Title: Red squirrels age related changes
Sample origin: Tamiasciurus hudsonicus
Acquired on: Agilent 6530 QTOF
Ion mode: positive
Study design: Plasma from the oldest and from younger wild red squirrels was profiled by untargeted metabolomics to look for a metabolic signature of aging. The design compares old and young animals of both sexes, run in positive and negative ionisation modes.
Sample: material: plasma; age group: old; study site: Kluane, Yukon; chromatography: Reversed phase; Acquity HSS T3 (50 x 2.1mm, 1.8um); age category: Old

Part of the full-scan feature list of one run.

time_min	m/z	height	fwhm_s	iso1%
24.79	825.554	3.2e3	9	92
24.82	813.042	4.7e3	7	66
24.82	619.292	3.1e3	7	-
24.82	803.556	1.0e4	5	101
24.82	420.757	7.6e3	6	-
24.82	619.298	3.0e3	4	54
24.83	506.361	3.9e3	6	32
24.84	742.543	1.6e4	4	43
24.84	790.572	1.2e4	4	-
24.84	421.756	4.0e3	6	50
24.85	791.567	1.1e4	4	-
24.85	814.567	3.3e3	7	65
24.86	792.056	5.6e3	4	48
24.87	750.544	1.4e4	5	46
24.87	840.584	3.9e3	3	-
24.90	767.578	3.2e3	9	-
24.91	788.549	8.7e3	3	74
24.91	781.058	4.4e3	5	39
24.92	779.561	1.6e4	5	105
24.92	339.183	7.1e3	6	24
24.92	776.561	5.1e3	4	-
24.92	771.576	4.9e3	6	86
24.92	790.558	3.9e3	5	-
24.92	718.541	3.8e3	5	48
24.92	478.330	1.5e4	6	30
24.92	758.583	7.3e3	7	44
24.92	591.263	4.8e3	6	43
24.92	421.268	4.0e3	5	72
24.92	861.617	3.8e3	14	-
24.92	407.757	3.8e3	6	55
24.93	781.589	8.6e3	4	-
24.93	99.969	5.7e3	8	-
24.93	756.585	4.0e3	6	-
24.93	824.608	3.2e3	6	-
24.94	184.986	1.5e4	8	-
24.94	168.982	1.2e4	8	-
24.94	140.995	5.7e3	8	-
24.94	805.575	4.5e3	6	-
24.94	726.543	4.4e3	9	49
24.94	800.594	4.0e3	3	-
24.94	844.559	3.8e3	5	-
24.94	802.572	3.7e3	4	67
24.94	182.969	3.0e3	6	-
24.95	143.959	1.8e4	8	-
24.95	84.960	1.2e4	8	-
24.95	145.955	7.5e3	8	7
24.95	817.063	6.8e3	4	-
24.95	186.981	5.7e3	9	18
24.95	825.570	3.5e3	6	-
24.95	826.056	3.3e3	5	103
24.95	820.068	3.2e3	5	43
24.96	733.617	5.0e3	5	63
24.97	416.780	1.0e4	5	55
24.97	426.765	3.0e3	5	62
24.97	834.072	5.9e3	5	-
24.97	738.542	3.2e3	6	55
24.98	748.585	7.6e3	6	52
24.98	853.569	7.6e3	4	106
24.98	425.766	5.3e3	2	51
24.98	842.566	4.2e3	6	80
24.98	619.293	4.0e3	7	-
24.98	862.562	3.9e3	2	84
24.98	837.078	3.2e3	3	-
24.98	385.168	3.2e3	5	24
24.99	445.764	4.6e3	5	63
25.00	506.360	8.8e3	6	31
25.00	437.781	5.0e3	5	36
25.01	752.558	1.2e4	4	46
25.01	860.613	8.1e3	4	-
25.01	814.553	7.5e3	2	46
25.01	141.960	6.2e3	8	-
25.01	767.601	4.6e3	3	-
25.01	127.957	3.3e3	8	-
25.02	822.598	1.3e4	4	53
25.02	412.777	9.9e3	3	-
25.02	820.586	8.9e3	4	68
25.02	504.346	3.9e3	3	-
25.02	841.573	3.7e3	7	100
25.02	424.777	1.6e4	3	48
25.03	829.570	6.5e3	5	108
25.03	818.071	4.7e3	3	-
25.03	839.059	3.4e3	6	89
25.03	433.765	3.0e3	3	63
25.03	361.167	3.0e3	3	-
25.10	768.557	8.3e3	5	56
25.21	805.574	1.3e4	8	99
25.21	726.544	1.2e4	4	46
25.21	766.539	5.8e3	3	52
25.21	815.061	4.9e3	10	101
25.21	827.067	3.0e3	11	-
25.22	798.598	1.4e4	10	47
25.22	820.593	6.4e3	4	-
25.22	826.577	3.5e3	5	-
25.22	782.600	1.3e4	5	55
25.22	506.361	1.2e4	9	31
25.22	424.777	8.3e3	10	54
25.22	817.576	5.5e3	4	96
25.22	420.763	4.4e3	9	49
25.23	804.577	3.3e3	13	-
25.24	720.590	1.0e4	5	44
